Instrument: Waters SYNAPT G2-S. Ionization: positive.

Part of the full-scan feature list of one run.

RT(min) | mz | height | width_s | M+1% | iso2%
1.55 | 244.117 | 1.3e3 | 13 | - | -
1.55 | 550.627 | 1.2e3 | 21 | 49 | -
1.55 | 487.505 | 8.2e2 | 27 | - | -
1.55 | 208.169 | 7.4e2 | 23 | - | -
1.55 | 159.008 | 7.2e2 | 12 | - | -
1.55 | 145.028 | 6.5e2 | 8 | - | -
1.55 | 229.155 | 5.8e2 | 9 | - | -
1.55 | 373.240 | 5.8e2 | 33 | - | -
1.55 | 191.118 | 5.4e2 | 18 | - | -
1.55 | 135.055 | 5.2e2 | 13 | - | -
1.57 | 686.199 | 1.9e3 | 24 | - | -
1.57 | 248.149 | 1.5e3 | 14 | - | -
1.57 | 833.238 | 1.2e3 | 14 | - | -
1.57 | 147.091 | 9.9e2 | 13 | - | -
1.57 | 143.082 | 9.0e2 | 17 | - | -
1.57 | 208.133 | 7.9e2 | 12 | - | -
1.57 | 124.039 | 6.9e2 | 26 | - | -
1.57 | 189.127 | 6.0e2 | 15 | - | -
1.57 | 259.095 | 5.2e2 | 13 | - | -
1.57 | 417.134 | 4.9e2 | 14 | - | -
1.57 | 175.123 | 4.8e2 | 11 | - | -
1.57 | 230.247 | 4.5e2 | 21 | - | -
1.57 | 326.377 | 4.5e2 | 13 | - | -
1.59 | 170.118 | 1.4e3 | 8 | - | -
1.59 | 246.049 | 8.9e2 | 15 | - | -
1.59 | 188.128 | 6.5e2 | 8 | - | -
1.60 | 154.061 | 6.0e2 | 24 | - | -
1.62 | 612.180 | 1.4e3 | 75 | - | -
1.62 | 687.199 | 9.5e2 | 16 | - | -
1.62 | 122.048 | 9.1e2 | 22 | - | -
1.65 | 486.502 | 2.0e3 | 26 | - | -
1.65 | 536.163 | 1.1e3 | 65 | - | -
1.67 | 137.107 | 2.0e3 | 13 | - | -
1.67 | 106.029 | 1.0e3 | 22 | - | -
1.67 | 200.164 | 9.8e2 | 17 | - | -
1.67 | 283.103 | 8.6e2 | 14 | - | -
1.67 | 344.151 | 6.9e2 | 19 | - | -
1.67 | 137.066 | 4.9e2 | 29 | - | -
1.68 | 152.107 | 1.8e3 | 27 | - | -
1.68 | 262.024 | 4.4e2 | 17 | - | -
1.70 | 362.368 | 1.4e3 | 24 | - | -
1.70 | 124.025 | 9.8e2 | 19 | - | -
1.70 | 314.041 | 4.3e2 | 4 | - | -
1.72 | 212.034 | 7.9e2 | 18 | - | -
1.72 | 178.050 | 4.9e2 | 17 | - | -
1.73 | 136.048 | 1.6e3 | 30 | - | -
1.73 | 196.056 | 1.5e3 | 24 | - | -
1.73 | 184.133 | 1.2e3 | 5 | - | -
1.73 | 833.245 | 9.2e2 | 6 | - | -
1.73 | 126.091 | 6.4e2 | 8 | - | -
1.73 | 309.003 | 5.0e2 | 22 | - | -
1.73 | 239.107 | 4.3e2 | 12 | - | -
1.75 | 537.164 | 6.4e2 | 6 | - | -
1.75 | 151.081 | 4.5e2 | 15 | - | -
1.77 | 210.086 | 6.8e2 | 15 | - | -
1.77 | 159.092 | 5.2e2 | 13 | - | -
1.79 | 193.133 | 1.2e3 | 14 | 16 | -
1.79 | 211.143 | 5.9e2 | 8 | - | -
1.80 | 180.149 | 1.2e3 | 6 | - | -
1.80 | 152.022 | 1.0e3 | 30 | - | -
1.80 | 149.071 | 8.3e2 | 14 | - | -
1.80 | 178.134 | 7.7e2 | 7 | - | -
1.80 | 164.107 | 6.4e2 | 14 | - | -
1.82 | 293.029 | 5.7e2 | 24 | - | -
1.84 | 181.133 | 9.8e2 | 10 | - | -
1.84 | 271.103 | 4.6e2 | 17 | - | -
1.85 | 206.045 | 1.6e3 | 29 | - | -
1.85 | 151.075 | 6.6e2 | 8 | - | -
1.85 | 297.122 | 6.6e2 | 26 | - | -
1.89 | 489.101 | 9.4e2 | 40 | - | -
1.92 | 213.123 | 7.5e2 | 7 | - | -
1.92 | 208.064 | 6.0e2 | 16 | - | -
1.92 | 428.152 | 5.2e2 | 14 | - | -
1.92 | 121.076 | 4.9e2 | 8 | - | -
1.92 | 463.107 | 4.4e2 | 6 | - | -
1.93 | 154.097 | 1.2e3 | 8 | - | -
1.93 | 245.095 | 1.0e3 | 6 | - | -
1.93 | 289.046 | 9.4e2 | 30 | - | -
1.93 | 115.063 | 8.9e2 | 27 | - | -
1.93 | 167.069 | 8.6e2 | 7 | - | -
1.93 | 419.049 | 8.0e2 | 23 | - | -
1.93 | 224.017 | 6.3e2 | 29 | - | -
1.93 | 435.025 | 4.5e2 | 8 | - | -
1.93 | 167.057 | 4.4e2 | 8 | - | -
1.95 | 331.070 | 9.7e2 | 18 | - | -
1.95 | 255.977 | 8.0e2 | 19 | - | -
1.95 | 139.123 | 6.6e2 | 11 | - | -
1.95 | 447.138 | 6.4e2 | 19 | - | -
1.95 | 350.085 | 5.0e2 | 25 | - | -
1.95 | 141.102 | 4.6e2 | 17 | - | -
1.97 | 128.107 | 1.1e3 | 6 | - | -
1.97 | 240.002 | 9.1e2 | 25 | - | -
1.99 | 124.076 | 1.7e3 | 7 | - | -
1.99 | 169.133 | 1.1e3 | 9 | - | -
1.99 | 224.029 | 9.8e2 | 24 | - | -
1.99 | 392.188 | 4.9e2 | 15 | - | -
2.00 | 315.093 | 7.6e2 | 17 | - | -
2.00 | 269.103 | 6.5e2 | 4 | - | -
2.00 | 115.087 | 5.8e2 | 10 | - | -
2.02 | 291.044 | 5.0e2 | 31 | - | -
2.04 | 495.044 | 1.9e3 | 16 | 33 | -
2.04 | 116.071 | 4.7e2 | 22 | - | -
2.05 | 118.123 | 2.2e3 | 6 | - | -
2.05 | 121.065 | 1.4e3 | 9 | - | -
2.05 | 100.112 | 4.9e2 | 6 | - | -
2.07 | 167.118 | 1.8e3 | 7 | - | -
2.07 | 463.096 | 1.3e3 | 14 | - | -
2.07 | 445.113 | 7.0e2 | 21 | - | -
2.07 | 218.066 | 6.3e2 | 7 | - | -
2.07 | 576.127 | 5.5e2 | 3 | - | -
2.09 | 129.102 | 1.9e3 | 6 | - | -
2.09 | 381.092 | 1.8e3 | 18 | 39 | -
2.09 | 128.082 | 1.4e3 | 7 | - | -
2.09 | 271.059 | 1.1e3 | 14 | - | -
2.09 | 448.119 | 1.1e3 | 11 | - | -
2.09 | 148.076 | 8.7e2 | 21 | - | -
2.09 | 371.167 | 8.4e2 | 12 | - | -
2.09 | 133.101 | 6.2e2 | 23 | - | -
2.09 | 158.129 | 5.8e2 | 9 | - | -
2.09 | 470.133 | 4.8e2 | 9 | - | -
2.09 | 127.070 | 4.7e2 | 32 | - | -
2.11 | 227.139 | 2.2e3 | 7 | - | -
2.11 | 611.183 | 1.7e3 | 77 | - | -
2.11 | 519.112 | 1.7e3 | 14 | 34 | -
2.11 | 134.060 | 1.6e3 | 8 | - | -
2.11 | 397.069 | 1.4e3 | 20 | - | -
2.11 | 149.060 | 1.3e3 | 9 | - | -
2.11 | 313.070 | 1.3e3 | 17 | - | -
2.11 | 123.092 | 1.3e3 | 6 | - | -
2.11 | 248.063 | 1.1e3 | 11 | - | -
2.11 | 372.237 | 8.8e2 | 27 | - | -
2.11 | 163.042 | 8.0e2 | 13 | - | -
2.11 | 301.124 | 7.8e2 | 8 | - | -
2.11 | 256.117 | 7.7e2 | 17 | - | -
2.11 | 119.068 | 7.4e2 | 25 | - | -
2.11 | 168.066 | 7.2e2 | 11 | - | -
2.11 | 296.064 | 7.0e2 | 7 | - | -
2.11 | 403.074 | 6.7e2 | 19 | - | -
2.11 | 248.127 | 6.6e2 | 16 | - | -
2.11 | 145.133 | 6.6e2 | 8 | - | -
2.11 | 244.153 | 6.4e2 | 9 | - | -
2.11 | 158.061 | 6.1e2 | 11 | - | -
2.11 | 293.114 | 5.3e2 | 13 | - | -
2.11 | 262.056 | 5.2e2 | 18 | - | -
2.11 | 242.102 | 4.9e2 | 26 | - | -
2.11 | 423.126 | 4.9e2 | 12 | - | -
2.11 | 557.067 | 4.4e2 | 10 | - | -
2.11 | 219.114 | 4.3e2 | 9 | - | -
2.11 | 439.169 | 4.3e2 | 20 | - | -
2.12 | 210.087 | 2.0e3 | 8 | - | -
2.12 | 154.072 | 2.0e3 | 6 | - | -
2.12 | 122.060 | 2.0e3 | 8 | - | -
2.12 | 280.091 | 1.2e3 | 8 | - | -
2.12 | 167.056 | 1.1e3 | 13 | - | -
2.12 | 126.077 | 1.0e3 | 6 | - | -
2.12 | 425.155 | 1.0e3 | 10 | - | -
2.12 | 283.110 | 8.3e2 | 20 | - | -
2.12 | 106.065 | 8.1e2 | 11 | - | -
2.12 | 399.126 | 7.4e2 | 14 | - | -
2.12 | 216.101 | 7.3e2 | 12 | - | -
2.12 | 293.074 | 7.0e2 | 14 | - | -
2.12 | 401.121 | 6.3e2 | 18 | - | -
2.12 | 203.035 | 6.2e2 | 9 | - | -
2.12 | 181.072 | 5.8e2 | 11 | - | -
2.12 | 194.118 | 5.7e2 | 18 | - | -
2.12 | 190.086 | 5.4e2 | 31 | - | -
2.12 | 226.180 | 5.4e2 | 26 | - | -
2.12 | 236.090 | 5.4e2 | 23 | - | -
2.12 | 198.112 | 5.3e2 | 24 | - | -
2.12 | 119.085 | 5.2e2 | 22 | - | -
2.12 | 210.111 | 5.0e2 | 30 | - | -
2.12 | 219.137 | 5.0e2 | 7 | - | -
2.12 | 178.123 | 4.4e2 | 19 | - | -
2.14 | 238.105 | 2.0e3 | 11 | - | -
2.14 | 336.070 | 1.6e3 | 9 | - | -
2.14 | 252.159 | 1.5e3 | 8 | - | -
2.14 | 270.094 | 1.5e3 | 10 | - | -
2.14 | 255.073 | 1.4e3 | 11 | - | -
2.14 | 135.092 | 1.4e3 | 12 | - | -
2.14 | 266.136 | 1.4e3 | 8 | - | -
2.14 | 350.122 | 1.2e3 | 25 | - | -
2.14 | 182.081 | 1.2e3 | 12 | - | -
2.14 | 208.096 | 1.2e3 | 19 | - | -
2.14 | 515.207 | 1.0e3 | 4 | - | -
2.14 | 216.123 | 9.3e2 | 19 | - | -
2.14 | 264.120 | 9.1e2 | 13 | - | -
2.14 | 374.252 | 8.3e2 | 19 | - | -
2.14 | 202.048 | 8.2e2 | 15 | - | -
2.14 | 206.117 | 7.3e2 | 13 | - | -
2.14 | 483.181 | 6.9e2 | 6 | - | -
2.14 | 330.227 | 6.9e2 | 8 | - | -
2.14 | 404.110 | 6.8e2 | 10 | - | -
2.14 | 249.069 | 6.7e2 | 9 | - | -
2.14 | 278.137 | 6.6e2 | 8 | - | -
2.14 | 164.107 | 6.5e2 | 21 | - | -
2.14 | 245.095 | 6.5e2 | 20 | - | -
2.14 | 229.120 | 6.3e2 | 14 | - | -
2.14 | 286.069 | 6.3e2 | 10 | - | -
2.14 | 135.030 | 6.2e2 | 29 | - | -
2.14 | 161.071 | 5.9e2 | 14 | - | -
2.14 | 140.071 | 5.3e2 | 17 | - | -
2.14 | 454.156 | 5.2e2 | 10 | - | -
2.14 | 225.123 | 5.1e2 | 28 | - | -
2.14 | 230.137 | 5.0e2 | 12 | - | -
2.14 | 255.132 | 4.7e2 | 8 | - | -
2.14 | 388.136 | 4.6e2 | 11 | - | -
2.14 | 294.180 | 4.6e2 | 21 | - | -
2.14 | 218.077 | 4.5e2 | 25 | - | -
2.14 | 256.061 | 4.4e2 | 9 | - | -
2.16 | 309.110 | 1.9e3 | 16 | 25 | -
2.16 | 185.071 | 1.8e3 | 18 | - | -
2.16 | 130.087 | 1.5e3 | 24 | - | -
2.16 | 409.181 | 1.4e3 | 12 | - | -
2.16 | 174.091 | 1.1e3 | 20 | - | -
2.16 | 320.096 | 1.1e3 | 9 | - | -
2.16 | 339.121 | 9.8e2 | 21 | - | -
2.16 | 285.112 | 9.7e2 | 16 | - | -
2.16 | 464.097 | 9.4e2 | 12 | - | -
2.16 | 289.114 | 9.1e2 | 10 | - | -
2.16 | 411.198 | 8.7e2 | 9 | - | -
2.16 | 252.120 | 8.7e2 | 19 | - | -
2.16 | 209.101 | 8.5e2 | 26 | - | -
2.16 | 248.089 | 8.4e2 | 7 | - | -
2.16 | 242.112 | 7.6e2 | 10 | - | -
2.16 | 229.118 | 7.3e2 | 14 | - | -
2.16 | 415.101 | 6.7e2 | 15 | - | -
2.16 | 218.012 | 6.0e2 | 24 | - | -
2.16 | 325.152 | 5.9e2 | 7 | - | -
2.16 | 209.153 | 5.2e2 | 24 | - | -
2.16 | 361.124 | 5.2e2 | 15 | - | -
2.16 | 309.143 | 5.2e2 | 15 | - | -
2.16 | 538.163 | 5.1e2 | 33 | - | -
2.16 | 164.071 | 5.1e2 | 53 | - | -
2.16 | 249.109 | 4.8e2 | 8 | - | -
2.19 | 271.092 | 2.3e3 | 23 | - | -
2.19 | 185.129 | 1.5e3 | 6 | - | -
2.19 | 319.125 | 1.3e3 | 26 | - | -
2.19 | 495.048 | 1.3e3 | 8 | - | -
2.19 | 246.133 | 1.2e3 | 20 | - | -
2.19 | 270.077 | 1.1e3 | 14 | - | -
2.19 | 151.087 | 9.9e2 | 10 | - | -
2.19 | 194.081 | 9.3e2 | 20 | - | -
2.19 | 209.093 | 8.8e2 | 20 | - | -
2.19 | 147.055 | 8.2e2 | 15 | - | -
2.19 | 335.100 | 7.7e2 | 16 | - | -
2.19 | 272.094 | 7.5e2 | 21 | - | -
2.19 | 223.144 | 7.4e2 | 15 | - | -
2.19 | 116.049 | 6.9e2 | 20 | - | -
2.19 | 229.097 | 6.8e2 | 27 | - | -
2.19 | 197.092 | 6.7e2 | 17 | - | -
2.19 | 165.066 | 6.3e2 | 12 | - | -
2.19 | 326.197 | 6.1e2 | 17 | - | -
2.19 | 263.055 | 6.0e2 | 12 | - | -
2.19 | 305.089 | 5.8e2 | 14 | - | -
2.19 | 310.146 | 5.7e2 | 17 | - | -
2.19 | 151.112 | 5.6e2 | 19 | - | -
2.19 | 311.147 | 5.6e2 | 6 | - | -
2.19 | 214.107 | 5.6e2 | 21 | - | -
2.19 | 272.111 | 5.3e2 | 11 | - | -
2.19 | 142.098 | 5.1e2 | 9 | - | -
2.19 | 309.048 | 5.0e2 | 11 | - | -
2.19 | 208.134 | 5.0e2 | 16 | - | -
2.19 | 211.108 | 4.8e2 | 18 | - | -
2.19 | 227.085 | 4.7e2 | 15 | - | -
2.19 | 439.099 | 4.7e2 | 19 | - | -
2.19 | 146.060 | 4.7e2 | 23 | - | -
2.19 | 171.113 | 4.5e2 | 11 | - | -
2.19 | 387.200 | 4.5e2 | 15 | - | -
2.20 | 146.118 | 2.4e3 | 8 | - | -
2.20 | 269.075 | 2.4e3 | 9 | - | -
2.20 | 107.049 | 2.1e3 | 22 | 15 | -
2.20 | 267.101 | 1.5e3 | 18 | - | -
2.20 | 208.070 | 1.4e3 | 18 | - | -
2.20 | 291.083 | 1.2e3 | 17 | - | -
2.20 | 133.076 | 1.0e3 | 10 | - | -
2.20 | 298.114 | 9.4e2 | 28 | - | -
2.20 | 271.047 | 7.7e2 | 10 | - | -
2.20 | 242.138 | 7.5e2 | 15 | - | -
2.20 | 188.091 | 7.5e2 | 18 | - | -
2.20 | 347.091 | 6.1e2 | 15 | - | -
2.20 | 295.151 | 5.9e2 | 15 | - | -
2.20 | 265.154 | 5.6e2 | 33 | - | -
2.20 | 527.058 | 5.4e2 | 8 | - | -
2.20 | 293.149 | 5.0e2 | 16 | - | -
2.20 | 131.086 | 4.9e2 | 28 | - | -
2.20 | 109.101 | 4.9e2 | 9 | - | -
2.20 | 163.087 | 4.4e2 | 12 | - | -
2.20 | 234.074 | 4.3e2 | 11 | - | -
2.22 | 179.118 | 2.3e3 | 9 | - | -
2.22 | 202.107 | 1.6e3 | 13 | - | -
2.22 | 120.045 | 1.2e3 | 22 | - | -
2.22 | 147.044 | 1.0e3 | 22 | - | -
2.22 | 215.103 | 9.4e2 | 13 | - | -
2.22 | 191.081 | 9.0e2 | 26 | - | -
2.22 | 275.052 | 7.9e2 | 11 | - | -
2.22 | 289.124 | 7.8e2 | 12 | - | -
2.22 | 184.097 | 7.6e2 | 15 | - | -
2.22 | 149.096 | 7.5e2 | 17 | - | -
2.22 | 255.101 | 7.3e2 | 19 | - | -
2.22 | 261.094 | 6.6e2 | 8 | - | -
2.22 | 230.079 | 5.4e2 | 13 | - | -
2.22 | 219.065 | 5.2e2 | 22 | - | -
2.22 | 127.061 | 5.2e2 | 32 | - | -
2.22 | 246.022 | 4.5e2 | 11 | - | -
2.22 | 170.128 | 4.4e2 | 6 | - | -
2.24 | 227.102 | 2.3e3 | 14 | - | -
2.24 | 162.055 | 2.2e3 | 21 | 18 | -
2.24 | 122.024 | 1.4e3 | 23 | - | -
2.24 | 365.101 | 1.2e3 | 17 | - | -
2.24 | 298.200 | 1.2e3 | 12 | - | -
2.24 | 378.148 | 1.1e3 | 19 | - | -
2.24 | 212.091 | 1.0e3 | 24 | - | -
2.24 | 121.040 | 9.1e2 | 24 | - | -
2.24 | 599.145 | 8.2e2 | 10 | 50 | -
2.24 | 224.128 | 8.1e2 | 20 | - | -
2.24 | 205.098 | 7.4e2 | 17 | - | -
2.24 | 128.070 | 7.2e2 | 49 | - | -
2.24 | 326.037 | 7.0e2 | 23 | - | -
2.24 | 181.086 | 6.5e2 | 25 | - | -
2.24 | 115.054 | 6.0e2 | 27 | - | -
2.24 | 310.163 | 5.7e2 | 27 | - | -
2.24 | 140.053 | 5.6e2 | 24 | - | -
2.24 | 218.117 | 5.4e2 | 24 | - | -
2.25 | 487.062 | 1.2e3 | 11 | - | -
2.25 | 187.180 | 1.1e3 | 9 | - | -
2.25 | 688.196 | 7.7e2 | 29 | - | -
2.25 | 137.060 | 7.4e2 | 47 | - | -
2.25 | 237.148 | 7.1e2 | 26 | - | -
2.25 | 250.143 | 6.9e2 | 27 | - | -
2.25 | 385.118 | 6.8e2 | 12 | - | -
2.25 | 257.094 | 6.3e2 | 10 | - | -
2.25 | 222.085 | 5.4e2 | 18 | - | -
2.25 | 228.123 | 4.7e2 | 23 | - | -
2.25 | 144.138 | 4.4e2 | 23 | - | -
2.27 | 133.065 | 1.8e3 | 20 | - | -
2.27 | 232.154 | 1.6e3 | 7 | - | -
2.27 | 283.128 | 1.2e3 | 34 | - | -
2.27 | 301.139 | 1.2e3 | 18 | - | -
2.27 | 233.092 | 1.1e3 | 26 | - | -
2.27 | 200.091 | 9.8e2 | 27 | - | -
2.27 | 143.118 | 6.8e2 | 8 | - | -
2.27 | 250.165 | 6.0e2 | 6 | - | -
2.27 | 312.130 | 5.6e2 | 19 | - | -
2.29 | 190.061 | 1.8e3 | 18 | - | -
2.29 | 226.038 | 1.4e3 | 14 | - | -
2.29 | 471.088 | 1.4e3 | 10 | 28 | -
2.29 | 761.217 | 1.3e3 | 26 | - | -
2.29 | 105.070 | 8.6e2 | 16 | - | -
2.29 | 145.048 | 8.0e2 | 20 | - | -
2.29 | 209.128 | 7.7e2 | 30 | - | -
2.29 | 100.076 | 7.2e2 | 25 | - | -
2.29 | 165.055 | 7.0e2 | 22 | - | -
2.29 | 438.164 | 6.5e2 | 22 | - | -
2.29 | 230.101 | 6.4e2 | 15 | - | -
2.29 | 275.078 | 5.9e2 | 24 | - | -
2.29 | 221.128 | 5.6e2 | 32 | - | -
2.29 | 115.075 | 5.4e2 | 7 | - | -
2.31 | 360.078 | 9.2e2 | 13 | - | -
2.31 | 281.149 | 8.2e2 | 13 | - | -
2.31 | 239.105 | 7.3e2 | 25 | - | -
2.31 | 209.103 | 6.9e2 | 9 | - | -
2.31 | 110.035 | 6.9e2 | 21 | - | -
2.31 | 228.063 | 6.1e2 | 20 | - | -
2.31 | 206.115 | 5.4e2 | 12 | - | -
2.31 | 173.060 | 5.4e2 | 22 | - | -
2.31 | 112.076 | 4.9e2 | 30 | - | -
2.32 | 181.033 | 1.1e3 | 33 | - | -
2.32 | 368.166 | 1.0e3 | 14 | - | -
2.32 | 174.055 | 8.6e2 | 8 | - | -
2.32 | 204.068 | 8.4e2 | 24 | - | -
2.32 | 186.058 | 8.1e2 | 25 | - | -
2.32 | 208.063 | 7.7e2 | 10 | - | -
2.32 | 281.051 | 7.1e2 | 29 | - | -
2.32 | 287.146 | 6.3e2 | 20 | - | -
2.32 | 223.094 | 5.7e2 | 18 | - | -
2.32 | 424.196 | 5.2e2 | 18 | - | -
2.32 | 836.234 | 5.2e2 | 44 | - | -
2.32 | 234.096 | 5.2e2 | 21 | - | -
2.32 | 269.081 | 4.8e2 | 5 | - | -
2.32 | 195.077 | 4.8e2 | 15 | - | -
2.32 | 655.164 | 4.6e2 | 16 | - | -
2.32 | 267.079 | 4.5e2 | 29 | - | -
2.34 | 197.007 | 7.5e2 | 31 | - | -
2.34 | 314.090 | 6.9e2 | 31 | - | -
2.34 | 355.070 | 6.7e2 | 26 | - | -
2.34 | 134.070 | 5.2e2 | 19 | - | -
2.34 | 136.039 | 5.0e2 | 28 | - | -
2.34 | 179.034 | 4.4e2 | 16 | - | -
2.34 | 163.073 | 4.4e2 | 11 | - | -
2.36 | 218.138 | 1.3e3 | 7 | - | -
2.36 | 178.087 | 7.3e2 | 17 | - | -
2.36 | 339.076 | 6.8e2 | 20 | - | -
2.36 | 198.043 | 6.6e2 | 40 | - | -
2.37 | 760.218 | 2.5e3 | 42 | - | -
2.37 | 136.076 | 1.1e3 | 19 | - | -
2.37 | 138.091 | 8.4e2 | 34 | - | -
2.37 | 255.065 | 7.6e2 | 13 | - | -
2.37 | 314.092 | 7.2e2 | 13 | - | -
2.37 | 167.070 | 5.8e2 | 12 | - | -
2.37 | 442.119 | 5.2e2 | 16 | - | -
